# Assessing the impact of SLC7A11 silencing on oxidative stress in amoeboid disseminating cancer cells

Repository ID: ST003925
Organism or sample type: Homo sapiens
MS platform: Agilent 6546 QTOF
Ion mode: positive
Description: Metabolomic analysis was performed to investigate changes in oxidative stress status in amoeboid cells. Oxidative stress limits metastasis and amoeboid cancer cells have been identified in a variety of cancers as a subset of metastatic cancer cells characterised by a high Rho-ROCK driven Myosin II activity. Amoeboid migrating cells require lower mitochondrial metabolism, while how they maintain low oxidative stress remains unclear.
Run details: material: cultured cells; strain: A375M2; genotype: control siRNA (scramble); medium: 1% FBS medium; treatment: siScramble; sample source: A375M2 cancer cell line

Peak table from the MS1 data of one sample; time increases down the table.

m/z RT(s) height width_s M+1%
306.284 1060 2.9e3 30 -
362.236 1060 2.5e3 10 -
787.513 1061 6.7e3 12 59
771.516 1061 6.4e3 8 49
595.282 1061 4.8e3 24 37
187.110 1061 4.1e3 21 -
437.238 1061 3.7e3 8 -
556.368 1061 3.5e3 22 -
258.127 1061 3.0e3 7 -
415.408 1061 2.7e3 5 -
490.839 1061 2.7e3 44 -
305.168 1061 2.6e3 11 -
204.038 1062 3.9e3 64 -
1084.808 1062 3.5e3 20 -
339.385 1062 3.2e3 34 -
428.224 1062 3.1e3 80 -
505.340 1062 2.5e3 43 -
179.142 1063 3.4e3 7 -
314.283 1064 4.5e3 5 -
392.238 1064 2.8e3 19 -
1085.785 1065 3.0e3 35 -
1069.808 1065 2.9e3 17 -
430.911 1065 2.7e3 35 -
286.879 1066 6.6e3 139 -
570.384 1066 5.0e3 8 -
481.260 1066 4.5e3 44 -
258.882 1066 3.5e3 11 -
621.373 1066 2.8e3 47 -
876.561 1066 2.7e3 43 -
531.423 1066 2.6e3 15 -
679.452 1067 3.7e3 19 -
787.609 1067 3.4e3 14 -
121.050 1067 3.0e3 27 -
352.351 1067 2.8e3 5 -
311.234 1068 5.3e3 5 -
824.640 1068 3.2e3 5 -
186.911 1068 3.1e3 8 -
265.178 1068 2.8e3 12 -
1051.813 1069 4.7e3 6 -
583.323 1069 3.5e3 54 -
191.142 1069 3.4e3 16 -
840.633 1069 2.7e3 6 80
128.019 1069 2.7e3 6 -
279.156 1069 2.5e3 39 -
288.252 1070 4.6e3 6 -
601.334 1070 3.1e3 53 -
787.516 1070 2.9e3 7 -
414.270 1070 2.6e3 11 -
1052.794 1071 4.4e3 24 -
417.280 1071 3.5e3 10 -
338.237 1071 3.2e3 34 -
399.214 1071 2.5e3 50 -
415.300 1072 4.9e3 13 28
646.300 1072 3.5e3 28 -
373.254 1072 3.5e3 8 -
393.241 1072 3.0e3 48 -
321.203 1072 2.9e3 25 -
387.397 1072 2.9e3 10 -
341.352 1072 2.8e3 9 -
650.418 1073 2.8e3 43 62
504.342 1073 2.7e3 29 -
388.386 1074 6.3e3 27 -
393.222 1074 3.1e3 92 -
556.399 1075 4.4e3 22 -
406.327 1075 3.6e3 15 -
401.283 1075 2.6e3 8 -
261.143 1076 2.8e3 19 -
457.312 1076 2.5e3 36 -
555.411 1077 5.0e3 11 -
481.260 1077 3.6e3 13 -
1069.811 1077 3.4e3 8 -
353.208 1077 3.2e3 9 -
1085.800 1077 2.8e3 9 -
418.874 1077 2.7e3 14 -
532.436 1078 3.8e3 45 -
517.370 1078 2.5e3 24 -
556.365 1078 2.5e3 14 -
430.387 1079 6.0e3 16 36
369.260 1079 5.2e3 14 -
1052.813 1079 3.7e3 22 -
809.595 1079 3.3e3 9 -
601.369 1079 2.8e3 7 -
413.286 1080 6.2e3 6 27
273.108 1080 4.7e3 6 -
325.234 1080 4.4e3 8 -
622.344 1080 2.8e3 11 -
413.281 1081 5.9e3 46 28
927.665 1081 2.9e3 28 -
255.113 1081 2.6e3 23 -
462.844 1082 5.1e3 4 -
808.600 1082 3.6e3 10 -
122.096 1082 3.3e3 80 -
425.285 1083 6.0e3 20 40
556.373 1083 3.8e3 7 -
322.270 1083 2.7e3 5 -
585.352 1083 2.6e3 11 -
397.232 1083 2.6e3 10 -
249.181 1084 4.7e3 7 -
429.237 1084 3.5e3 29 -
550.347 1085 5.8e3 19 51
354.866 1085 3.9e3 97 -
490.841 1085 3.1e3 101 -
572.366 1086 3.1e3 11 -
533.406 1086 3.0e3 66 -
306.285 1086 2.7e3 18 -
592.458 1086 2.5e3 77 -
621.297 1087 6.4e3 26 -
385.290 1087 4.4e3 14 -
613.337 1087 3.8e3 56 -
453.207 1087 2.6e3 11 -
531.383 1088 3.4e3 13 -
809.595 1088 3.1e3 6 -
754.530 1088 3.0e3 32 -
440.862 1088 2.9e3 32 -
401.285 1088 2.8e3 47 -
242.925 1088 2.5e3 9 -
312.361 1089 5.4e3 4 -
783.579 1089 3.8e3 10 -
437.242 1089 3.4e3 15 -
352.352 1089 3.1e3 8 -
628.411 1089 2.6e3 7 -
319.130 1090 4.4e3 7 -
209.153 1090 3.9e3 6 -
1053.793 1090 3.5e3 43 -
162.950 1090 3.1e3 41 -
556.406 1090 3.1e3 10 -
287.123 1090 2.6e3 10 -
481.260 1091 3.9e3 10 -
532.334 1091 3.1e3 20 -
809.582 1092 5.8e3 68 -
532.337 1092 2.6e3 12 -
1084.799 1093 6.4e3 18 -
304.311 1093 3.7e3 13 -
616.356 1093 3.1e3 16 -
344.999 1093 3.1e3 7 -
343.001 1094 5.8e3 8 -
570.384 1094 4.0e3 6 -
621.302 1094 3.9e3 10 -
340.355 1094 3.0e3 27 -
327.007 1094 2.9e3 5 -
453.371 1095 4.8e3 9 -
623.316 1095 4.7e3 30 -
643.279 1095 4.3e3 35 -
139.038 1095 3.6e3 7 -
510.353 1095 3.4e3 18 -
363.249 1095 3.1e3 39 -
758.556 1095 2.6e3 16 -
603.914 1095 2.6e3 9 -
104.106 1096 6.8e3 104 -
121.028 1096 5.4e3 7 -
454.373 1096 4.3e3 7 -
556.365 1096 3.9e3 8 -
456.319 1096 3.4e3 74 -
105.044 1096 2.9e3 8 -
385.311 1096 2.7e3 6 -
251.236 1097 5.6e3 31 -
283.281 1097 4.9e3 25 -
307.187 1097 3.8e3 27 -
419.086 1097 3.2e3 14 -
621.378 1097 2.9e3 14 -
762.592 1097 2.5e3 12 -
413.286 1098 4.3e3 12 -
391.145 1098 3.4e3 4 -
459.134 1098 3.4e3 7 -
347.217 1098 2.9e3 26 -
255.112 1098 2.5e3 14 -
601.353 1099 5.6e3 36 -
429.238 1099 4.4e3 31 -
317.170 1099 4.0e3 5 -
850.547 1099 3.5e3 44 -
361.232 1099 3.0e3 10 -
628.403 1099 3.0e3 52 -
282.290 1099 2.9e3 24 -
323.348 1099 2.6e3 12 -
373.367 1100 5.1e3 49 -
205.157 1100 4.9e3 11 -
387.397 1100 4.8e3 13 -
332.885 1100 2.6e3 30 -
670.400 1101 3.3e3 20 -
360.337 1101 2.9e3 19 -
233.189 1101 2.8e3 11 -
321.142 1102 5.4e3 8 -
322.345 1102 5.2e3 32 -
221.116 1102 5.2e3 8 -
270.314 1102 4.9e3 15 -
277.178 1102 4.6e3 17 -
783.585 1103 3.6e3 5 -
186.911 1103 3.0e3 58 -
377.229 1103 2.8e3 19 -
480.341 1104 5.2e3 32 -
367.188 1104 4.1e3 9 -
927.658 1104 3.4e3 10 -
657.362 1104 2.5e3 42 -
409.216 1105 2.8e3 166 -
399.132 1105 2.8e3 4 -
502.324 1106 5.6e3 32 -
400.340 1106 5.1e3 7 -
540.401 1106 5.1e3 34 -
337.073 1106 4.5e3 7 -
309.277 1106 4.0e3 9 -
780.541 1106 3.1e3 25 -
176.142 1106 3.0e3 39 -
592.449 1106 2.7e3 23 -
350.210 1106 2.6e3 17 -
184.072 1107 3.6e3 43 -
606.395 1107 3.3e3 8 -
877.569 1107 2.8e3 11 -
516.412 1107 2.7e3 49 -
784.585 1107 2.6e3 15 -
621.373 1108 3.2e3 48 -
702.858 1108 2.9e3 56 -
400.377 1108 2.6e3 10 -
351.213 1109 3.8e3 48 -
275.171 1109 2.5e3 30 -
754.532 1110 4.3e3 21 40
943.659 1110 3.8e3 37 46
531.426 1110 3.6e3 7 -
590.471 1110 3.3e3 13 -
311.218 1110 3.1e3 14 -
259.129 1110 3.0e3 9 -
389.381 1110 2.6e3 12 -
343.189 1111 3.1e3 32 -
395.239 1111 2.6e3 6 -
348.901 1112 2.6e3 5 -
184.205 1113 5.4e3 5 -
946.201 1113 4.0e3 13 -
758.571 1113 3.3e3 10 -
441.297 1113 3.1e3 55 -
732.546 1113 2.9e3 50 -
393.223 1113 2.7e3 23 -
838.832 1113 2.5e3 38 -
434.337 1114 4.0e3 102 41
508.373 1114 3.3e3 33 -
329.385 1114 3.2e3 5 -
927.650 1114 2.8e3 8 -
502.329 1115 3.3e3 16 -
362.924 1116 4.0e3 26 -
1053.820 1116 3.1e3 11 -
645.299 1116 2.7e3 14 -
1084.820 1116 2.5e3 8 -
342.371 1116 2.5e3 49 -
128.025 1116 2.5e3 30 -
430.911 1117 3.9e3 32 -
947.189 1117 3.1e3 41 -
601.335 1117 3.0e3 12 -
340.356 1117 2.8e3 10 -
347.329 1117 2.8e3 18 -
535.214 1117 2.5e3 4 -
572.449 1118 5.2e3 5 -
289.176 1118 3.7e3 12 -
787.615 1118 3.3e3 10 -
606.388 1119 3.5e3 51 -
918.531 1119 3.3e3 39 -
517.365 1119 2.6e3 30 -
550.629 1120 4.4e3 9 -
927.678 1120 3.9e3 9 54
967.284 1120 3.6e3 61 -
359.239 1120 2.6e3 5 -
556.400 1121 5.6e3 21 -
305.207 1121 4.3e3 17 -
395.256 1121 4.2e3 83 -
236.028 1121 3.3e3 7 -
702.862 1121 3.2e3 13 -
1099.753 1121 3.2e3 30 87
784.583 1121 2.9e3 13 -
431.295 1122 4.8e3 9 -
204.039 1122 3.6e3 12 -
617.326 1122 3.4e3 38 -
320.330 1123 5.1e3 5 -
838.836 1123 3.3e3 50 -
948.193 1123 2.9e3 39 -
369.295 1123 2.7e3 13 -
648.413 1123 2.5e3 21 -
530.355 1124 3.9e3 43 -
876.563 1124 3.3e3 41 -
876.572 1124 3.0e3 9 -
533.444 1124 3.0e3 8 -
584.378 1124 2.8e3 28 -
605.420 1124 2.7e3 28 -
314.182 1124 2.5e3 61 -
387.270 1125 5.7e3 8 -
343.244 1125 4.0e3 9 -
355.148 1125 3.4e3 106 -
562.364 1125 2.9e3 24 -
405.259 1125 2.6e3 6 -
566.885 1125 2.5e3 23 -
927.667 1126 4.8e3 38 63
205.157 1126 4.8e3 10 -
670.402 1126 3.8e3 34 -
966.285 1126 2.9e3 64 -
592.452 1126 2.8e3 23 -
585.361 1127 4.4e3 34 -
473.346 1127 4.0e3 4 -
591.470 1127 3.6e3 12 -
572.370 1127 3.1e3 22 -
584.880 1127 2.7e3 12 -
809.603 1127 2.5e3 6 -
430.912 1128 4.3e3 43 -
581.421 1128 3.4e3 20 -
931.215 1128 3.2e3 33 -
670.411 1128 2.8e3 8 -
746.566 1128 2.6e3 34 -
244.129 1129 5.8e3 5 -
222.148 1129 5.3e3 8 -
721.505 1129 3.3e3 18 -
634.873 1129 3.2e3 23 -
1086.776 1129 3.2e3 21 -
406.336 1129 2.6e3 8 -
1070.804 1130 5.7e3 14 -
906.821 1130 2.6e3 20 -
385.377 1131 4.2e3 13 -
810.586 1131 3.5e3 35 -
851.553 1131 3.4e3 18 -
648.421 1131 3.4e3 29 -
407.359 1131 3.3e3 10 -
538.444 1131 3.1e3 11 -
672.522 1131 3.0e3 25 -
947.206 1131 2.6e3 8 -
354.335 1131 2.6e3 40 -
649.424 1131 2.5e3 17 -
340.393 1132 4.0e3 7 -
225.147 1132 3.6e3 31 -
498.898 1132 3.5e3 18 -
385.307 1132 3.5e3 61 -
413.281 1132 3.4e3 22 -
441.293 1132 3.4e3 40 -
806.568 1132 3.1e3 13 -
770.843 1132 3.1e3 45 -
838.826 1132 2.6e3 13 -
383.275 1133 3.6e3 52 -
564.375 1133 3.0e3 29 -
149.022 1133 2.9e3 35 -
501.372 1133 2.8e3 28 -
531.379 1133 2.7e3 17 -
317.207 1133 2.5e3 15 -
720.417 1134 3.2e3 26 -
968.291 1134 2.8e3 23 -
542.439 1134 2.7e3 4 -
571.386 1135 3.8e3 23 -
532.453 1135 3.3e3 7 -
419.087 1135 2.9e3 7 -
601.331 1135 2.5e3 8 -
481.402 1136 6.8e3 6 -
585.356 1136 5.2e3 25 -
482.405 1136 3.9e3 14 -
519.349 1136 3.4e3 9 -
634.869 1136 3.3e3 41 -
602.360 1136 3.3e3 18 -
242.128 1136 3.0e3 25 -
562.367 1136 2.9e3 23 -
698.434 1136 2.8e3 20 -
283.262 1136 2.6e3 27 -
592.376 1136 2.6e3 16 -
351.028 1137 5.1e3 8 -
628.499 1137 4.3e3 11 -
514.393 1137 3.5e3 6 -
968.282 1137 3.2e3 50 -
268.299 1138 3.9e3 4 -
498.307 1139 4.9e3 8 -
251.124 1139 4.7e3 8 -
470.366 1139 4.0e3 6 -
966.287 1139 4.0e3 64 -
406.202 1139 3.4e3 11 -
830.570 1139 3.3e3 9 -
362.240 1139 3.3e3 37 -
256.262 1139 3.3e3 37 -
288.087 1139 2.5e3 35 -
360.374 1140 5.1e3 8 -
927.666 1140 3.8e3 20 -
362.925 1140 3.4e3 33 -
345.205 1140 2.6e3 20 -
948.177 1140 2.6e3 6 -
315.155 1141 3.7e3 13 -
194.153 1141 2.8e3 40 -
810.574 1141 2.5e3 7 -
1086.798 1142 4.1e3 24 -
754.531 1142 4.1e3 31 -
604.495 1142 3.6e3 45 -
429.319 1142 3.3e3 15 -
945.194 1143 6.5e3 49 -
431.406 1143 5.0e3 7 -
377.265 1143 3.5e3 14 -
569.407 1143 2.9e3 11 -
770.847 1143 2.9e3 44 -
447.270 1143 2.6e3 15 -
200.200 1144 4.9e3 8 -
557.451 1144 4.0e3 5 -
289.175 1144 3.9e3 10 -
184.072 1144 3.3e3 46 -
642.371 1144 3.3e3 22 -
327.213 1144 2.8e3 7 -
389.361 1144 2.6e3 17 -
365.287 1145 5.2e3 7 -
584.470 1145 4.3e3 29 -
349.058 1145 3.0e3 4 -
634.453 1145 2.6e3 15 -
354.344 1145 2.6e3 37 -
255.192 1146 6.3e3 7 -
419.085 1146 4.9e3 97 -
617.328 1146 3.2e3 45 -
